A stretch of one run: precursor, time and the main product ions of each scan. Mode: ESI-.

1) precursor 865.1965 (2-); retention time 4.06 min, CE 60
125.0244 <100>
137.0242 <19>
151.0405 <19>
161.0245 <51>
175.0401 <25>
177.0194 <24>
243.0298 <49>
245.0453 <15>
255.0298 <16>
261.0409 <13>
287.0559 <40>
289.0722 <53>
407.0762 <46>
451.1045 <13>

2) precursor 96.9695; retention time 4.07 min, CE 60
78.9591 <100>
96.9696 <9>

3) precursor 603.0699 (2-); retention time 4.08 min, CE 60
109.0295 <46>
123.0088 <29>
123.0454 <36>
125.0244 <89>
137.0245 <43>
169.0143 <42>
229.0144 <44>
249.0407 <71>
275.0201 <98>
289.0717 <71>
299.0178 <42>
299.9904 <32>
300.9996 <100>
343.0082 <50>

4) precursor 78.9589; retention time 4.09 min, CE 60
62.9641 <1>
78.9591 <100>

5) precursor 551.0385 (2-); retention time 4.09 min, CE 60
95.0137 <21>
123.0090 <30>
124.0166 <24>
125.0242 <36>
145.0299 <10>
161.0245 <9>
169.0141 <36>
173.0247 <10>
229.0146 <17>
245.0092 <9>
275.0190 <20>
299.9917 <14>
300.9989 <100>
391.0299 <30>

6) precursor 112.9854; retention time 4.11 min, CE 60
68.9958 <100>
112.9856 <2>

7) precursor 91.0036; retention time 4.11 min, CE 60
87.3151 <100>

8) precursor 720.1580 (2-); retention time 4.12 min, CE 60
109.0295 <13>
123.0451 <18>
125.0244 <100>
133.0294 <10>
137.0243 <13>
151.0401 <19>
161.0246 <27>
175.0403 <15>
177.0192 <11>
243.0297 <20>
245.0459 <8>
287.0574 <13>
289.0720 <23>
407.0782 <13>

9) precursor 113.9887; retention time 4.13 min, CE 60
68.9958 <100>
69.9991 <97>
113.9889 <5>

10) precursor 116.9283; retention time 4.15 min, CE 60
59.0138 <1>
71.0501 <1>
73.0295 <6>
99.9258 <87>
116.9286 <100>

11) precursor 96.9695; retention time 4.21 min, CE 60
78.9591 <100>
96.9696 <9>

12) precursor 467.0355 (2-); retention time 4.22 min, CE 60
91.4579 <11>
91.4639 <10>
123.0087 <11>
124.0164 <10>
125.0244 <40>
145.0293 <11>
169.0139 <39>
185.0252 <8>
217.0149 <8>
229.0133 <12>
275.0195 <19>
299.9912 <10>
300.9990 <100>
391.0280 <26>

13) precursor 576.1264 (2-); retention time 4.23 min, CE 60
109.0293 <18>
123.0452 <30>
125.0244 <100>
133.0296 <12>
137.0245 <13>
151.0402 <24>
161.0245 <29>
175.0404 <14>
203.0721 <9>
217.0518 <9>
243.0294 <21>
245.0821 <10>
289.0720 <28>
407.0786 <9>

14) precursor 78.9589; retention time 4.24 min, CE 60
62.9642 <1>
78.9591 <100>

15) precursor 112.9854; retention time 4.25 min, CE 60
68.9958 <100>
112.9856 <2>

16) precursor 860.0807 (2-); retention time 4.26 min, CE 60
124.0162 <6>
125.0244 <28>
145.0293 <7>
169.0142 <35>
173.0239 <6>
201.0189 <5>
229.0142 <10>
245.0089 <6>
257.0086 <6>
275.0199 <13>
283.9958 <6>
295.0453 <7>
299.9912 <9>
300.9987 <100>

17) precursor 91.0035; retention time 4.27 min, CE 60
54.6553 <81>
66.9679 <87>
75.1564 <99>
83.9287 <100>
87.6372 <98>

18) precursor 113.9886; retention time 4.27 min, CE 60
68.9958 <100>
69.9991 <96>
113.9890 <5>

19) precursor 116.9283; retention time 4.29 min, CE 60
73.0295 <5>
99.9258 <89>
116.9285 <100>

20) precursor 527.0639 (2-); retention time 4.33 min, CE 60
123.0450 <5>
145.0295 <9>
173.0243 <7>
185.0243 <5>
201.0193 <6>
229.0140 <9>
245.0089 <4>
249.0403 <7>
257.0091 <5>
275.0199 <12>
283.9962 <8>
299.9913 <7>
300.9990 <100>
302.0027 <4>

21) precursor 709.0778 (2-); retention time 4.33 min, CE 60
107.0139 <8>
123.0088 <16>
124.0166 <16>
125.0243 <57>
145.0293 <9>
169.0143 <56>
229.0139 <10>
275.0198 <14>
295.0457 <11>
299.9917 <11>
300.9990 <100>
465.0681 <10>
617.0766 <12>
633.0743 <20>

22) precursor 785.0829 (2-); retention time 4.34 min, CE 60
123.0083 <16>
124.0161 <16>
125.0244 <58>
166.9983 <9>
169.0144 <68>
201.0194 <11>
229.0145 <10>
257.0089 <9>
275.0198 <20>
299.9902 <10>
300.9991 <100>
313.0559 <20>
465.0682 <31>
635.0876 <12>

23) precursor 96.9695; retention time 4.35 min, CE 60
78.9590 <100>
96.9695 <9>

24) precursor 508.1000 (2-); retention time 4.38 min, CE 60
109.0295 <12>
122.0376 <11>
123.0453 <22>
125.0244 <100>
137.0242 <13>
151.0401 <30>
161.0244 <18>
164.0127 <8>
175.0408 <10>
245.0813 <9>
289.0722 <25>
337.9940 <8>
407.0779 <11>
690.5377 <8>

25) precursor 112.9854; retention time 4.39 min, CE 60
68.9958 <100>
112.9856 <2>

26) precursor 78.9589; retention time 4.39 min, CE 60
62.9641 <1>
78.9591 <100>

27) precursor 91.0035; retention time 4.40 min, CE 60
61.4660 <69>
72.2850 <100>
87.6675 <82>

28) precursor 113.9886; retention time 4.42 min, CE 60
68.9958 <100>
69.9991 <95>
113.9889 <5>

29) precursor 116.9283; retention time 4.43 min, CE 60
71.0502 <1>
73.0295 <6>
99.9258 <89>
116.9285 <100>

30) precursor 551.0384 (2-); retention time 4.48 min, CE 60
91.4616 <12>
95.0139 <21>
123.0088 <30>
124.0167 <11>
125.0244 <38>
145.0292 <13>
169.0142 <22>
173.0244 <12>
201.0195 <11>
229.0137 <19>
257.0089 <12>
275.0200 <21>
300.9989 <100>
391.0309 <20>

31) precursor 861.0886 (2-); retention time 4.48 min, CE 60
123.0088 <15>
124.0167 <15>
125.0244 <71>
169.0143 <100>
229.0143 <13>
249.0415 <11>
275.0199 <22>
295.0463 <19>
299.9910 <10>
300.9990 <96>
465.0682 <13>
617.0836 <13>
785.0809 <10>
787.1008 <12>

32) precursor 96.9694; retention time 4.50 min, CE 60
78.9590 <100>
96.9696 <9>

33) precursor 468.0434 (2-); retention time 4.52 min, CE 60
97.0294 <6>
107.0137 <24>
123.0089 <12>
124.0168 <13>
125.0244 <100>
145.0294 <6>
169.0143 <87>
173.0245 <6>
201.0200 <7>
275.0207 <6>
299.9901 <6>
300.9991 <73>
313.0566 <6>
316.0336 <6>

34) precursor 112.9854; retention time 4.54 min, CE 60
68.9958 <100>
112.9856 <3>

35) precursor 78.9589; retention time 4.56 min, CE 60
62.9641 <1>
78.9591 <100>

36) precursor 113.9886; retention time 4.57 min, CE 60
68.9958 <100>
69.9991 <96>
113.9890 <5>

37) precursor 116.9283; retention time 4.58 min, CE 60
73.0296 <5>
99.9258 <91>
116.9286 <100>

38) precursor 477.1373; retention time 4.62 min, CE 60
68.9956 <3>
78.9591 <100>
96.9696 <61>
136.8536 <1>
231.9967 <1>
278.7019 <1>
410.1165 <1>

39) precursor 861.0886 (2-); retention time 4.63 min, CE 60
123.0088 <18>
124.0167 <17>
125.0244 <57>
166.9986 <14>
169.0143 <70>
229.0140 <14>
249.0407 <16>
275.0199 <29>
299.9911 <13>
300.9990 <100>
447.0568 <11>
617.0782 <20>
769.0902 <24>
785.0852 <16>

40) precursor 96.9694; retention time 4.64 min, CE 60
78.9591 <100>
96.9696 <9>

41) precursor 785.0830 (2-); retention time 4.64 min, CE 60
123.0088 <14>
124.0167 <14>
125.0244 <38>
166.9986 <8>
169.0143 <40>
229.0143 <12>
275.0197 <12>
299.9908 <12>
300.9990 <100>
431.0619 <7>
447.0580 <8>
617.0781 <13>
633.0737 <19>
769.0898 <18>

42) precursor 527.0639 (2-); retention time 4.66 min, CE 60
109.0297 <4>
117.0347 <5>
145.0293 <12>
163.0402 <5>
173.0245 <6>
185.0242 <5>
201.0188 <9>
229.0143 <9>
249.0405 <9>
257.0104 <5>
275.0211 <10>
283.9963 <8>
299.9904 <6>
300.9988 <100>

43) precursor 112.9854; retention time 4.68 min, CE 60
68.9958 <100>
112.9857 <2>

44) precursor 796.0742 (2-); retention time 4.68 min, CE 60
123.0084 <18>
124.0162 <25>
125.0244 <60>
166.9988 <10>
169.0146 <66>
229.0140 <11>
270.9900 <11>
299.9907 <37>
300.9992 <100>
322.9796 <33>
331.0675 <19>
431.0624 <11>
617.0752 <17>
769.0878 <16>

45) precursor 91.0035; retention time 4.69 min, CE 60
60.4659 <82>
62.1211 <100>
72.3906 <79>

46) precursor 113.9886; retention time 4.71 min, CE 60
68.9958 <100>
69.9991 <97>
113.9889 <5>

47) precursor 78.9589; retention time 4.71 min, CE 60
62.9641 <1>
78.9591 <100>

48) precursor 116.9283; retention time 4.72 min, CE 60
73.0296 <6>
99.9258 <89>
116.9285 <100>

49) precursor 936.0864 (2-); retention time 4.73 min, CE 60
145.0296 <7>
169.0143 <25>
173.0245 <6>
201.0195 <6>
229.0142 <11>
257.0094 <6>
275.0199 <13>
299.9909 <12>
300.9990 <100>
302.0028 <6>
447.0569 <7>
617.0789 <10>
633.0733 <6>
769.0896 <12>

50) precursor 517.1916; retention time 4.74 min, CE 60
51.0007 <29>
57.0344 <47>
59.0138 <100>
68.9957 <36>
69.0536 <28>
78.9593 <45>
112.9857 <35>
125.0247 <47>
153.0201 <41>
200.2553 <35>
437.9242 <44>

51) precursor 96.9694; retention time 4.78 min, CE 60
78.9591 <100>
96.9696 <9>

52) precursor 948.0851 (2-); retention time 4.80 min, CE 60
166.9986 <13>
168.0066 <10>
169.0143 <100>
229.0147 <10>
270.9893 <11>
275.0194 <10>
295.0454 <13>
299.9907 <26>
300.9988 <57>
313.0564 <23>
322.9807 <13>
465.0675 <29>
617.0810 <20>
769.0912 <25>

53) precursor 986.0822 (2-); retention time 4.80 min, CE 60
166.9986 <12>
169.0143 <70>
229.0144 <12>
275.0193 <20>
300.9988 <100>
431.0631 <10>
447.0569 <15>
450.9923 <11>
465.0667 <13>
599.0672 <11>
617.0782 <23>
767.0769 <12>
769.0890 <46>
937.0929 <19>

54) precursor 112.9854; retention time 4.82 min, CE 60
68.9958 <100>
112.9856 <2>

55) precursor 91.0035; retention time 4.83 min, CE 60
58.8288 <82>
58.9145 <92>
62.1606 <98>
65.6505 <90>
66.4265 <89>
75.3023 <100>
84.2706 <97>

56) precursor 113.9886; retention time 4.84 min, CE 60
68.9958 <100>
69.9991 <93>
113.9890 <5>

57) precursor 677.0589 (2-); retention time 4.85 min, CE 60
109.0295 <27>
111.0088 <28>
123.0450 <33>
137.0245 <36>
139.0038 <44>
151.0403 <24>
285.0041 <23>
289.0715 <54>
299.9906 <36>
300.9996 <34>
425.0157 <31>
450.9939 <100>
467.0255 <43>
493.0035 <56>

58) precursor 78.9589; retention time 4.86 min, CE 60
62.9642 <1>
78.9591 <100>

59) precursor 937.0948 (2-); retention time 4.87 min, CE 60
166.9984 <13>
169.0143 <78>
229.0139 <10>
249.0409 <12>
275.0200 <23>
299.9907 <13>
300.9987 <100>
302.0017 <16>
431.0623 <10>
447.0572 <12>
465.0689 <14>
599.0674 <11>
617.0797 <24>
769.0874 <28>

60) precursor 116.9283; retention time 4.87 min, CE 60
59.0137 <1>
71.0501 <3>
73.0295 <5>
99.9258 <86>
116.9286 <100>

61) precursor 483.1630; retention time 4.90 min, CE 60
78.9591 <100>
96.9696 <62>
337.0788 <1>

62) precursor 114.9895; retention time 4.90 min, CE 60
68.9958 <100>
69.9990 <3>
97.9313 <4>
114.9903 <3>

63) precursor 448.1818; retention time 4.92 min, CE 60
60.6619 <1>
61.9884 <100>
91.4596 <1>

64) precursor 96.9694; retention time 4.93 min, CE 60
78.9591 <100>
96.9696 <10>

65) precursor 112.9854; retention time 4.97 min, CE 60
68.9958 <100>
112.9856 <2>

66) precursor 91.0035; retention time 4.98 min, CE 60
52.9075 <65>
68.7776 <100>
83.7391 <77>

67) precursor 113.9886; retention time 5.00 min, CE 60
68.9958 <100>
69.9991 <94>
113.9889 <5>

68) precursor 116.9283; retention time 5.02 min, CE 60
73.0296 <6>
99.9258 <87>
116.9286 <100>

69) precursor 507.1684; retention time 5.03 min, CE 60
59.0138 <6>
68.9958 <100>
71.0140 <5>
72.9930 <1>
85.0297 <2>
89.0244 <3>
101.0243 <2>
112.9856 <48>
113.0247 <2>
121.0298 <4>
249.0621 <4>
315.1227 <2>
327.1229 <2>
371.0989 <4>

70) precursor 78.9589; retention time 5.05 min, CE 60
62.9642 <1>
78.9591 <100>

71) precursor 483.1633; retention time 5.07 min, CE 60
78.9591 <100>
96.9696 <65>

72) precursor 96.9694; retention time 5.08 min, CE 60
78.9591 <100>
96.9696 <9>

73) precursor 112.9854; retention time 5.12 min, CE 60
68.9958 <100>
112.9856 <2>

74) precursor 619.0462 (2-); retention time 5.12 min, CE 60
95.0140 <8>
123.0088 <16>
124.0166 <15>
125.0244 <41>
166.9987 <6>
169.0143 <35>
242.9935 <11>
270.9888 <23>
283.9971 <6>
298.9830 <19>
299.9911 <46>
300.9989 <100>
431.0618 <7>
617.0796 <8>

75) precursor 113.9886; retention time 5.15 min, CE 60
68.9958 <100>
69.9991 <95>
113.9889 <4>

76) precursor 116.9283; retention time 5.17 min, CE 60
59.0138 <1>
73.0295 <5>
99.9258 <89>
116.9285 <100>

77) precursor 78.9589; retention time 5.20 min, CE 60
62.9642 <1>
78.9591 <100>

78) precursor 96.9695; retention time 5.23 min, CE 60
78.9591 <100>
96.9696 <9>

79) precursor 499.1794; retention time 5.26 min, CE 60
59.0138 <2>
68.9958 <100>
78.9590 <2>
88.9989 <1>
93.0346 <3>
110.9758 <4>
112.9856 <47>
121.1049 <1>
195.1589 <1>
236.1303 <1>

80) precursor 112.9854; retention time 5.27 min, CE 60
68.9958 <100>
112.9856 <2>

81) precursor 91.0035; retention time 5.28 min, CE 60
57.6729 <91>
86.4277 <100>

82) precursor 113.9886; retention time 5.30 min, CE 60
68.9958 <100>
69.9991 <93>
113.9889 <5>

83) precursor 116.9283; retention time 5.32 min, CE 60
73.0295 <3>
99.9258 <90>
116.9286 <100>

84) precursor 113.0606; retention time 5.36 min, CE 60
68.9958 <100>

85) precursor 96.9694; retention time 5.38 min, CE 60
78.9590 <100>
96.9696 <9>

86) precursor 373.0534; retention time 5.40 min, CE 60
68.9958 <100>
78.8819 <2>
96.0456 <2>
112.9856 <40>
122.0366 <2>
125.1473 <2>
138.0563 <7>
141.8282 <2>
327.0952 <3>

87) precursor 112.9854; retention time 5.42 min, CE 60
68.9958 <100>
112.9856 <2>

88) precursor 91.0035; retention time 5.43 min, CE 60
70.9709 <94>
77.9124 <100>
80.1566 <89>

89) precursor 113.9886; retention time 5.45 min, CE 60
68.9958 <100>
69.9991 <95>
113.9890 <4>

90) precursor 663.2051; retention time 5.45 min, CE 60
78.9591 <100>
96.9696 <67>

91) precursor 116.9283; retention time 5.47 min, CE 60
73.0295 <4>
99.9258 <87>
116.9286 <100>

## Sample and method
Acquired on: Thermo Q Exactive Orbitrap
Preparation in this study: Freeze-dried leaf powder extracted with cold 80% ethanol, sonicated, dried and reconstituted in 50% methanol; UHPLC BEH C18 with water/methanol 0.1% formic acid gradient, Q Exactive Orbitrap, positive and negative modes.
Run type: pooled QC
Method: negative mode
Run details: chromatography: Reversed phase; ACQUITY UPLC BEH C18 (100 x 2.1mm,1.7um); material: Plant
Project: Untargeted metabolomics of Quercus ilex seedlings under drought and Phytophthora cinnamomi inoculation stresses
